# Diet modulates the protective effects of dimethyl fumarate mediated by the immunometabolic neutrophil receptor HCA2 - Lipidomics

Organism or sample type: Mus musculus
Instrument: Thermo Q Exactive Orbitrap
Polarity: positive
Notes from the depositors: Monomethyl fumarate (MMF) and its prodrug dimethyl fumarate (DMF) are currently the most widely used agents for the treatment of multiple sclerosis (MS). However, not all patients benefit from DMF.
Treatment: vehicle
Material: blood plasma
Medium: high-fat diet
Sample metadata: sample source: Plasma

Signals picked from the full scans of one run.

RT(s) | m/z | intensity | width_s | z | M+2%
791 | 665.514 | 5.5e5 | 20 | 1 | -
791 | 954.616 | 3.6e5 | 13 | - | -
791 | 898.690 | 3.5e5 | 16 | - | -
791 | 871.639 | 2.9e5 | 17 | - | -
791 | 1028.578 | 2.8e5 | 16 | - | -
793 | 691.528 | 4.0e6 | 17 | 1 | 12
793 | 686.573 | 2.3e6 | 16 | 1 | -
793 | 1482.906 | 1.9e6 | 17 | 1 | 52
793 | 1504.888 | 1.1e6 | 13 | 1 | 53
793 | 929.734 | 1.0e6 | 17 | 1 | -
793 | 1499.933 | 9.0e5 | 17 | 1 | 56
793 | 803.664 | 6.0e5 | 13 | - | -
793 | 1189.792 | 5.8e5 | 13 | - | -
793 | 651.537 | 5.6e5 | 13 | - | -
793 | 1167.813 | 5.4e5 | 10 | - | -
793 | 707.502 | 4.4e5 | 10 | - | -
793 | 900.572 | 2.6e5 | 40 | - | -
793 | 805.558 | 2.0e5 | 31 | - | -
797 | 730.576 | 5.1e6 | 16 | 1 | 13
797 | 589.556 | 1.9e6 | 16 | 1 | -
797 | 734.606 | 6.3e5 | 22 | 1 | -
797 | 823.607 | 5.6e5 | 22 | - | -
797 | 774.542 | 5.2e5 | 13 | 1 | -
797 | 912.608 | 3.6e5 | 18 | 1 | -
797 | 921.593 | 3.0e5 | 22 | - | -
797 | 663.576 | 2.7e5 | 32 | - | -
797 | 1519.188 | 2.6e5 | 13 | - | -
797 | 804.591 | 2.6e5 | 22 | - | -
797 | 830.570 | 2.5e5 | 32 | 1 | -
800 | 778.577 | 8.8e6 | 13 | 1 | 13
800 | 844.619 | 5.0e6 | 16 | 1 | -
800 | 1398.149 | 2.8e6 | 13 | 1 | -
800 | 904.602 | 2.7e6 | 19 | 1 | 18
800 | 875.624 | 2.4e6 | 16 | 1 | 15
800 | 698.256 | 2.4e6 | 13 | 1 | 53
800 | 778.618 | 2.4e6 | 16 | 1 | -
800 | 990.704 | 2.2e6 | 13 | 1 | -
800 | 1395.188 | 2.0e6 | 10 | 1 | -
800 | 1424.165 | 1.9e6 | 10 | 1 | 46
800 | 800.558 | 1.5e6 | 13 | 1 | -
800 | 928.602 | 1.2e6 | 19 | 1 | 22
800 | 752.559 | 1.1e6 | 16 | 1 | -
800 | 756.636 | 1.1e6 | 10 | 1 | -
800 | 738.625 | 1.0e6 | 16 | 1 | -
800 | 346.333 | 9.1e5 | 12 | - | -
800 | 943.612 | 8.3e5 | 18 | 1 | -
800 | 1448.166 | 7.0e5 | 10 | 1 | 60
800 | 1010.723 | 6.2e5 | 16 | 1 | -
800 | 760.623 | 6.1e5 | 22 | 1 | -
800 | 995.660 | 4.8e5 | 16 | - | -
800 | 638.560 | 3.6e5 | 10 | - | -
800 | 576.572 | 3.5e5 | 12 | - | -
800 | 853.592 | 3.3e5 | 12 | - | -
800 | 1040.578 | 3.3e5 | 18 | - | -
800 | 1079.587 | 2.8e5 | 17 | - | -
800 | 781.559 | 2.8e5 | 28 | - | -
800 | 876.575 | 2.8e5 | 40 | - | -
800 | 890.528 | 2.7e5 | 12 | - | -
800 | 815.556 | 2.5e5 | 16 | - | -
800 | 772.589 | 2.3e5 | 18 | 1 | -
800 | 1147.575 | 1.9e5 | 15 | - | -
804 | 605.585 | 6.6e6 | 12 | 1 | 8
804 | 609.535 | 4.0e6 | 12 | - | -
804 | 626.515 | 2.2e6 | 12 | 1 | -
804 | 1197.087 | 2.1e6 | 12 | - | -
804 | 900.685 | 9.5e5 | 17 | 1 | -
804 | 569.541 | 8.9e5 | 12 | - | -
804 | 678.529 | 6.5e5 | 12 | 1 | -
804 | 837.682 | 6.4e5 | 17 | - | -
804 | 299.258 | 6.2e5 | 12 | - | -
804 | 1011.599 | 5.3e5 | 18 | 1 | -
804 | 996.590 | 3.2e5 | 12 | 1 | -
804 | 1229.064 | 2.7e5 | 15 | - | -
807 | 798.638 | 3.1e6 | 26 | 1 | 11
807 | 667.529 | 1.8e6 | 26 | 1 | -
807 | 746.571 | 1.8e6 | 17 | 1 | -
807 | 780.629 | 1.4e6 | 23 | - | -
807 | 605.552 | 7.1e5 | 15 | 1 | -
807 | 768.553 | 4.4e5 | 11 | 1 | -
807 | 662.574 | 3.8e5 | 32 | - | -
807 | 666.581 | 3.2e5 | 12 | 1 | -
807 | 912.647 | 2.7e5 | 18 | 1 | -
807 | 1255.079 | 2.5e5 | 11 | - | -
809 | 890.665 | 1.9e6 | 18 | 1 | 18
809 | 641.588 | 8.6e5 | 14 | 1 | 11
809 | 1470.909 | 4.6e5 | 14 | 1 | 51
809 | 1492.889 | 2.7e5 | 14 | - | -
809 | 857.639 | 2.7e5 | 14 | 1 | -
812 | 830.650 | 8.1e6 | 13 | 1 | 15
812 | 824.652 | 7.0e6 | 26 | 1 | 14
812 | 790.658 | 2.2e6 | 13 | 1 | 15
812 | 942.697 | 2.0e6 | 14 | 1 | 19
812 | 628.604 | 1.3e6 | 13 | 1 | 10
812 | 1337.870 | 3.8e5 | 12 | 1 | 33
812 | 964.680 | 3.4e5 | 12 | 1 | -
812 | 1458.907 | 3.4e5 | 12 | 1 | 33
812 | 792.592 | 2.8e5 | 12 | 1 | -
812 | 1359.852 | 2.8e5 | 13 | 1 | 38
812 | 1475.935 | 2.4e5 | 12 | 1 | -
812 | 836.651 | 2.3e5 | 10 | - | -
812 | 1480.891 | 2.1e5 | 14 | 1 | -
814 | 808.670 | 1.7e6 | 10 | 1 | 17
814 | 776.620 | 7.5e5 | 25 | - | -
814 | 1496.924 | 2.1e5 | 12 | 1 | 49
816 | 874.669 | 1.6e6 | 19 | 1 | -
816 | 872.654 | 1.6e6 | 18 | 1 | -
816 | 851.673 | 1.5e6 | 21 | 1 | -
816 | 553.461 | 4.9e5 | 10 | 1 | -
816 | 548.505 | 4.8e5 | 12 | 1 | -
816 | 569.435 | 3.0e5 | 10 | 1 | -
816 | 627.537 | 2.2e5 | 38 | - | -
816 | 629.514 | 2.0e5 | 19 | 1 | -
818 | 968.714 | 5.6e5 | 14 | 1 | 19
820 | 765.562 | 5.4e5 | 12 | - | -
820 | 766.573 | 4.3e5 | 14 | 1 | -
821 | 886.595 | 3.0e5 | 16 | 1 | -
823 | 565.568 | 3.9e6 | 11 | 1 | 9
823 | 587.550 | 2.5e6 | 11 | 1 | -
823 | 810.639 | 8.9e5 | 19 | - | -
823 | 852.648 | 8.3e5 | 19 | 1 | -
823 | 761.656 | 6.5e5 | 17 | 1 | 12
823 | 665.589 | 6.0e5 | 16 | 1 | -
823 | 972.592 | 4.8e5 | 18 | 1 | 22
823 | 881.641 | 3.0e5 | 16 | 1 | -
823 | 310.311 | 3.0e5 | 11 | - | -
823 | 1108.568 | 2.3e5 | 18 | 1 | -
823 | 796.587 | 2.1e5 | 14 | 1 | -
823 | 864.613 | 1.9e5 | 16 | 1 | -
823 | 908.577 | 1.9e5 | 18 | 1 | -
827 | 639.572 | 8.3e5 | 16 | 1 | -
827 | 892.544 | 2.8e5 | 14 | - | -
827 | 960.532 | 2.5e5 | 14 | - | -
829 | 831.696 | 1.7e6 | 14 | 1 | 14
829 | 853.681 | 4.1e5 | 17 | 1 | -
829 | 855.624 | 3.9e5 | 17 | 1 | -
829 | 882.561 | 2.7e5 | 17 | 1 | -
832 | 846.638 | 4.3e6 | 33 | 1 | -
832 | 804.635 | 1.4e6 | 14 | 1 | 13
832 | 889.641 | 1.0e6 | 18 | 1 | -
832 | 868.621 | 8.0e5 | 17 | 1 | -
832 | 764.641 | 5.6e5 | 12 | 1 | -
832 | 860.579 | 3.9e5 | 12 | 1 | -
832 | 782.654 | 3.7e5 | 14 | 1 | -
832 | 957.628 | 3.5e5 | 18 | 1 | 22
832 | 756.592 | 3.2e5 | 14 | 1 | -
832 | 1025.617 | 2.4e5 | 18 | 1 | -
832 | 602.588 | 2.2e5 | 12 | - | -
835 | 1492.889 | 7.1e6 | 14 | 1 | 37
835 | 821.652 | 6.9e6 | 14 | 1 | -
835 | 1487.935 | 5.6e6 | 14 | 1 | 37
835 | 1514.870 | 1.5e6 | 14 | 1 | 35
835 | 768.931 | 1.2e6 | 14 | 2 | -
835 | 1582.859 | 6.4e5 | 14 | 1 | 41
835 | 1504.381 | 5.4e5 | 12 | 1 | -
835 | 1515.373 | 4.1e5 | 12 | 1 | -
835 | 1452.896 | 4.0e5 | 14 | 1 | 74
835 | 964.731 | 3.7e5 | 14 | 1 | -
835 | 1504.882 | 3.6e5 | 12 | - | -
835 | 986.719 | 3.6e5 | 14 | 1 | -
835 | 1650.848 | 2.6e5 | 15 | 1 | 29
835 | 1572.828 | 2.1e5 | 14 | 1 | 55
835 | 1599.849 | 2.0e5 | 14 | 1 | -
837 | 813.686 | 3.0e6 | 18 | 1 | 12
837 | 835.667 | 9.0e5 | 18 | 1 | -
837 | 682.636 | 5.1e5 | 14 | 1 | -
837 | 844.688 | 4.8e5 | 14 | 1 | -
837 | 918.696 | 2.5e5 | 10 | 1 | -
837 | 641.513 | 2.2e5 | 14 | 1 | -
840 | 645.547 | 2.4e5 | 16 | 1 | -
841 | 667.529 | 1.9e6 | 18 | 1 | 13
841 | 662.574 | 4.6e5 | 18 | - | -
841 | 691.531 | 2.7e5 | 13 | 1 | -
841 | 629.513 | 2.3e5 | 10 | - | -
843 | 780.593 | 4.4e6 | 14 | 1 | 12
843 | 693.545 | 3.9e6 | 10 | 1 | 11
843 | 805.681 | 1.8e6 | 14 | 1 | 12
843 | 776.619 | 1.5e6 | 19 | 1 | 12
843 | 802.577 | 1.0e6 | 12 | 1 | -
843 | 830.607 | 8.0e5 | 14 | 1 | -
843 | 824.558 | 6.8e5 | 14 | 1 | -
843 | 1010.724 | 6.0e5 | 12 | 1 | 40
843 | 709.519 | 3.8e5 | 12 | 1 | 17
843 | 1519.963 | 2.8e5 | 15 | 1 | 50
843 | 730.613 | 2.7e5 | 39 | 1 | -
843 | 960.532 | 2.6e5 | 12 | 1 | -
843 | 756.627 | 2.6e5 | 32 | 1 | -
843 | 533.457 | 2.5e5 | 12 | 1 | -
843 | 798.601 | 2.5e5 | 19 | 1 | -
843 | 591.572 | 2.4e5 | 14 | 1 | -
843 | 627.536 | 1.9e5 | 20 | 1 | -
845 | 874.670 | 1.6e6 | 20 | 1 | -
845 | 688.589 | 9.7e5 | 12 | 1 | 17
845 | 829.682 | 6.9e5 | 17 | 1 | -
845 | 671.563 | 6.3e5 | 12 | 1 | 13
845 | 896.652 | 3.1e5 | 19 | 1 | -
845 | 892.544 | 3.1e5 | 12 | 1 | -
845 | 1502.935 | 3.1e5 | 12 | 1 | -
845 | 653.552 | 2.9e5 | 10 | 1 | -
845 | 667.604 | 2.4e5 | 15 | 1 | -
848 | 768.592 | 6.1e5 | 21 | 1 | -
